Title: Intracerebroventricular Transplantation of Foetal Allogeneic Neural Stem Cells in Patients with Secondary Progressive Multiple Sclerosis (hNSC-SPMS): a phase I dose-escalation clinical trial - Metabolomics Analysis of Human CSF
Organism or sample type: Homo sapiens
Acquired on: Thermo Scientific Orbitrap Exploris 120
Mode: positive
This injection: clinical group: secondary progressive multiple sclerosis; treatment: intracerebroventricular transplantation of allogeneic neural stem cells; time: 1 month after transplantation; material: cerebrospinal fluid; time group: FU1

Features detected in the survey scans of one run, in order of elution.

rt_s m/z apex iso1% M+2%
226 816.5522 3.3e5 83 -
226 769.5606 2.4e5 63 -
226 69.0446 1.9e5 - -
226 768.5544 1.8e5 52 -
226 779.5422 1.5e5 - -
226 411.0938 1.4e5 - -
226 797.5881 1.3e5 60 -
226 895.0344 1.1e5 103 -
226 827.0475 1.0e5 144 -
226 764.5572 1.0e5 - -
226 838.5453 1.0e5 - -
226 799.0720 9.9e4 92 -
226 832.0769 9.0e4 71 -
226 883.5395 8.5e4 - -
226 814.5456 8.2e4 101 -
226 906.5333 7.1e4 93 -
226 778.5627 6.7e4 143 -
226 787.0489 6.4e4 - -
227 874.5549 4.9e5 49 -
227 896.5398 4.2e5 60 -
227 754.5365 4.2e5 43 -
227 216.9227 3.4e5 - -
227 816.5883 3.2e5 51 -
227 770.5684 3.1e5 72 -
227 788.5570 2.6e5 - -
227 135.0029 2.4e5 - -
227 344.2890 2.0e5 - -
227 940.5266 1.9e5 68 -
227 420.8852 1.9e5 - -
227 900.5710 1.8e5 - -
227 488.8727 1.8e5 - -
227 856.5836 1.7e5 - -
227 833.6514 1.5e5 - -
227 835.6672 1.3e5 - -
227 942.5414 1.3e5 - -
227 862.0477 1.0e5 93 -
227 291.1931 9.3e4 - -
227 767.5427 7.7e4 - -
227 541.1210 7.7e4 - -
227 863.5594 7.3e4 - -
227 908.0420 7.1e4 149 -
227 798.0637 6.6e4 - -
227 860.5393 6.4e4 140 -
227 929.5312 6.2e4 - -
227 807.0690 6.9e5 - -
227 876.5708 5.2e5 49 -
227 521.1184 4.9e5 - -
227 102.1280 3.9e5 - -
227 790.5731 3.8e5 49 -
227 751.5727 3.0e5 47 -
227 753.0546 2.8e5 105 -
227 916.5269 2.6e5 - -
227 693.1172 2.1e5 63 -
227 811.6694 2.0e5 - -
227 778.5367 1.8e5 - -
227 765.0544 1.7e5 132 -
227 297.2424 1.7e5 - -
227 447.1167 1.5e5 - -
227 352.8976 1.5e5 - -
227 818.6052 1.4e5 - -
227 918.5402 1.3e5 82 -
227 753.5891 1.2e5 - -
227 405.2386 1.0e5 - -
227 858.5986 9.2e4 - -
227 873.0408 8.3e4 - -
227 356.7951 6.9e4 - -
227 837.6180 5.7e4 - -
227 732.5545 7.1e5 43 -
227 768.5909 6.0e5 52 -
227 794.6059 5.6e5 - -
227 729.5912 4.8e5 - -
227 834.6010 4.8e5 - -
227 756.5542 4.2e5 - -
227 766.5758 3.5e5 63 -
227 537.1497 1.9e5 - -
227 792.5888 1.7e5 - -
227 770.6072 1.7e5 - -
227 813.6854 1.6e5 62 -
227 703.2149 1.6e5 - -
227 689.1622 1.6e5 - -
227 119.0857 1.4e5 - -
227 796.6227 1.3e5 - -
227 314.2770 1.3e5 - -
227 744.5551 1.3e5 - -
227 777.0542 1.2e5 - -
227 807.6350 1.2e5 - -
227 746.6067 1.1e5 - -
227 732.6100 1.1e5 - -
227 557.1734 1.0e5 - -
227 773.5886 9.7e4 - -
227 766.5361 9.5e4 - -
227 742.5751 9.5e4 - -
227 140.0683 8.1e5 - -
227 734.5706 2.2e5 - -
227 480.1573 1.6e5 - -
227 594.1584 1.4e5 - -
228 145.9792 5.5e5 - -
228 168.9194 5.4e5 - -
228 882.4944 3.3e5 - -
228 230.1400 2.2e5 - -
228 629.1957 7.9e5 - -
228 364.7976 7.6e5 - -
228 424.7665 7.5e5 58 -
228 234.1320 7.3e5 - -
228 188.0003 7.1e5 - -
228 203.0218 7.0e5 - -
228 291.8845 6.4e5 - -
228 131.0347 6.1e5 - -
228 107.0200 6.0e5 - -
228 413.2665 5.3e5 - -
228 197.0007 5.2e5 - -
228 117.5301 5.0e5 - -
228 420.2900 4.8e5 - -
228 555.1764 4.8e5 - -
228 155.9873 4.7e5 - -
228 300.9205 4.6e5 - -
228 500.2264 4.5e5 - -
228 161.9952 4.4e5 - -
228 160.9697 4.3e5 - -
228 809.5299 4.0e5 - -
228 73.5318 3.9e5 - -
228 248.1477 3.5e5 - -
228 145.9544 3.3e5 - -
228 883.4997 3.2e5 - -
228 795.6094 3.1e5 - -
228 505.7290 3.0e5 - -
228 744.5908 2.8e5 - -
228 407.0665 2.7e5 - -
228 95.0440 2.3e5 - -
228 158.9722 7.8e5 - -
228 157.9738 7.6e5 - -
228 172.0055 7.6e5 - -
228 151.0352 7.5e5 - -
228 101.5089 7.3e5 - -
228 493.7295 7.2e5 73 -
228 630.1923 7.0e5 - -
228 399.2660 7.0e5 - -
228 112.5183 6.8e5 - -
228 188.9785 6.8e5 - -
228 169.9773 6.6e5 - -
228 226.0122 6.4e5 - -
228 271.9165 5.9e5 - -
228 125.5356 5.9e5 - -
228 434.3058 5.8e5 - -
228 119.5280 5.7e5 - -
228 858.4947 5.4e5 64 -
228 119.5230 5.4e5 - -
228 413.7798 5.0e5 61 -
228 122.9639 4.9e5 - -
228 96.9609 4.8e5 - -
228 478.7156 4.7e5 - -
228 502.1785 4.7e5 - -
228 479.2157 4.7e5 - -
228 94.5457 4.3e5 - -
228 797.5294 4.3e5 101 -
228 333.0475 4.1e5 63 -
228 410.7507 3.9e5 - -
228 167.9864 3.9e5 - -
228 77.0012 3.8e5 - -
228 758.0321 3.8e5 - -
228 113.0295 3.8e5 - -
228 406.2743 3.7e5 - -
228 335.1670 3.6e5 - -
228 201.9910 3.4e5 - -
228 566.0015 3.4e5 - -
228 823.5434 3.3e5 76 -
228 169.0058 3.2e5 - -
228 785.5292 3.1e5 147 -
228 133.5300 3.0e5 - -
228 770.5333 3.0e5 90 -
228 425.7557 2.8e5 - -
228 420.2665 2.7e5 - -
228 730.5943 2.5e5 - -
228 297.0369 2.4e5 - -
228 206.0180 2.2e5 - -
228 155.9744 2.1e5 - -
228 174.1277 1.9e5 - -
228 132.0352 7.7e5 - -
228 398.7670 7.1e5 - -
228 433.2978 7.1e5 55 -
228 130.0349 6.4e5 - -
228 297.8798 6.1e5 - -
228 338.9062 6.1e5 - -
228 129.5357 5.7e5 - -
228 142.9912 5.6e5 - -
228 91.0086 5.2e5 - -
228 420.2772 4.4e5 - -
228 300.0551 4.3e5 - -
228 120.0256 4.3e5 - -
228 413.7558 3.5e5 - -
228 92.5035 3.3e5 - -
228 427.2611 3.3e5 - -
228 688.1619 3.2e5 - -
228 175.4917 3.1e5 - -
228 706.5387 2.9e5 - -
228 313.8937 2.9e5 - -
228 107.5176 2.8e5 - -
228 702.2140 2.6e5 - -
228 113.5183 2.2e5 - -
228 67.9959 1.7e5 - -
229 158.9861 5.6e5 - -
229 444.7637 5.3e5 - -
229 102.5357 4.7e5 - -
229 112.5166 4.2e5 - -
229 430.2509 3.9e5 - -
229 178.9907 3.7e5 - -
229 115.5174 3.7e5 - -
229 259.0285 3.4e5 - -
229 429.7504 3.3e5 - -
229 118.0294 3.2e5 - -
229 78.5003 2.4e5 - -
229 391.2844 2.2e5 - -
229 175.9805 7.7e5 - -
229 184.0014 6.3e5 - -
229 153.9485 6.2e5 - -
229 114.5189 5.4e5 - -
229 356.2936 4.1e5 - -
229 428.7709 3.6e5 - -
229 213.0113 3.5e5 - -
229 810.0316 3.5e5 106 -
229 434.8071 3.2e5 - -
229 95.0032 3.1e5 - -
229 132.9552 3.0e5 - -
229 108.0230 2.7e5 - -
229 119.0280 2.7e5 - -
229 184.4854 2.2e5 - -
229 422.2737 2.1e5 - -
229 172.9774 1.7e5 - -
229 403.7612 5.2e5 57 -
229 401.2664 5.2e5 - -
229 115.5162 5.1e5 - -
229 521.1356 3.7e5 - -
229 422.7618 3.5e5 - -
229 401.7615 3.4e5 - -
229 405.7405 3.3e5 60 -
229 123.9549 3.1e5 - -
229 104.0084 2.8e5 - -
229 267.1956 2.7e5 - -
229 357.3015 2.6e5 - -
229 168.9986 1.7e5 - -
230 130.9583 3.0e5 - -
230 125.5296 2.5e5 - -
230 169.9602 2.1e5 - -
230 410.7616 3.2e5 - -
230 103.0111 2.9e5 - -
230 122.5249 2.1e5 - -
230 487.1101 1.7e5 - -
230 352.2910 8.1e5 42 -
230 344.2890 3.5e5 - -
230 206.0205 2.7e5 - -
230 251.9346 1.8e5 - -
230 731.6064 1.7e5 - -
230 535.1705 1.3e5 - -
230 181.9959 2.7e5 - -
230 137.0375 1.6e5 - -
230 811.6694 1.6e5 - -
231 105.0164 2.3e5 - -
231 141.9950 2.0e5 - -
231 356.7953 1.3e5 - -
231 116.5243 7.2e5 - -
231 520.1392 5.4e5 - -
231 149.9880 3.9e5 - -
231 249.9390 2.4e5 - -
231 89.0026 1.2e5 - -
231 131.0351 3.2e5 - -
231 486.1130 2.4e5 - -
231 101.0118 1.3e5 - -
231 466.1275 1.6e5 - -
231 279.2319 1.6e5 - -
231 235.2057 1.4e5 - -
232 556.1728 2.9e5 - -
232 594.1583 2.5e5 - -
232 537.1499 2.2e5 - -
232 595.1558 1.7e5 - -
232 119.0294 4.8e5 - -
232 150.0142 3.6e5 - -
232 132.0037 3.0e5 - -
232 83.5359 1.2e5 - -
233 98.0156 2.3e5 - -
233 340.2847 1.7e5 - -
233 522.1363 1.3e5 - -
233 737.5087 5.9e5 - -
233 173.0301 5.5e5 - -
233 829.5711 3.3e5 - -
233 891.5114 2.9e5 - -
233 737.3977 2.5e5 175 -
233 891.7135 2.1e5 - -
233 737.9547 1.9e5 - -
233 237.2213 1.1e5 - -
233 786.8647 2.5e5 - -
233 116.0708 1.1e5 - -
233 835.9818 6.1e5 - -
233 664.0591 4.5e5 - -
233 111.0233 3.7e5 - -
233 891.4465 3.4e5 - -
233 955.1211 3.2e5 - -
233 890.5126 2.6e5 - -
233 829.4462 2.4e5 134 -
233 737.8435 2.1e5 - -
233 835.9194 2.0e5 - -
233 664.1604 2.0e5 - -
234 891.5781 2.9e5 - -
234 318.8867 2.6e5 - -
234 737.6203 4.2e5 - -
234 786.6881 4.1e5 - -
234 891.6461 2.1e5 - -
234 948.0794 2.0e5 - -
234 738.0651 2.0e5 - -
234 112.5197 4.8e5 - -
234 836.0437 3.3e5 - -
234 174.9533 3.2e5 - -
234 829.6970 3.0e5 - -
234 98.0160 2.1e5 - -
234 786.8065 2.5e5 - -
234 859.4751 1.8e5 - -
234 105.0165 1.5e5 - -
235 829.8218 2.1e5 - -
235 183.9822 1.6e5 - -
235 953.8368 1.4e5 - -
235 295.2269 1.2e5 - -
235 235.2057 1.1e5 - -
235 119.0295 4.2e5 - -
235 955.3361 2.9e5 - -
235 668.1771 2.0e5 - -
235 136.0619 1.2e5 - -
235 835.7936 2.0e5 - -
235 891.7127 1.8e5 - -
235 116.9621 1.8e5 - -
235 954.0481 2.1e5 - -
235 143.9590 1.3e5 - -
235 160.0055 1.1e5 - -
235 119.5174 1.1e5 - -
236 113.0295 1.5e5 - -
236 112.5197 3.7e5 - -
236 891.3802 1.8e5 - -
236 199.0294 1.6e5 - -
236 99.5155 1.1e5 - -
236 271.9166 9.9e4 - -
237 953.9774 2.5e5 - -
237 954.1211 1.8e5 - -
237 140.9958 1.6e5 - -
237 156.9906 5.1e5 - -
237 890.6474 2.2e5 - -
237 77.0011 1.4e5 - -
237 96.9610 1.4e5 - -
237 448.1172 1.2e5 - -
237 835.8620 3.6e5 - -
237 955.0486 2.1e5 - -
237 105.9538 1.4e5 - -
237 95.0440 1.4e5 - -
237 67.9959 1.4e5 - -
237 536.1664 1.1e5 - -
238 249.5929 1.5e5 - -
238 72.9372 1.3e5 - -
238 835.9193 1.2e5 - -
238 125.5296 1.2e5 - -
238 287.9802 1.5e5 - -
238 251.9346 1.1e5 - -
238 538.1500 1.0e5 - -
238 539.1469 7.4e4 - -
238 98.0161 1.8e5 - -
238 296.5380 1.5e5 - -
238 123.0405 1.1e5 - -
238 535.1705 8.3e4 - -
238 259.8939 9.1e4 - -
238 150.9958 8.5e4 - -
239 953.9067 2.4e5 - -
239 114.5167 1.4e5 - -
239 285.2061 9.7e4 - -
239 143.9590 8.1e4 - -
239 119.0295 3.0e5 - -
239 83.5359 1.3e5 - -
239 184.4855 1.3e5 - -
239 891.6463 1.1e5 - -
239 631.1932 1.0e5 - -
239 333.5476 1.3e5 - -
240 954.0494 2.5e5 - -
240 785.8654 1.6e5 - -
240 954.2611 1.4e5 - -
240 295.8833 8.9e4 - -
240 742.1969 7.0e4 - -
240 669.1755 1.4e5 - -
240 131.9299 1.2e5 - -
240 111.5302 1.1e5 - -
240 160.9724 9.2e4 - -
240 115.9642 5.3e5 - -
240 583.2084 6.9e4 - -
240 156.9906 4.4e5 - -
240 129.5357 1.2e5 - -
240 105.0165 1.1e5 - -
240 160.0055 1.1e5 - -
240 181.9958 9.5e4 - -
240 356.0695 6.9e4 - -
240 269.2476 6.3e4 - -
240 104.0084 6.1e4 - -
241 145.0353 3.9e5 - -
241 101.0109 6.6e4 - -
241 113.5175 3.3e5 - -
241 271.9165 7.2e4 - -
241 193.9773 6.1e4 - -
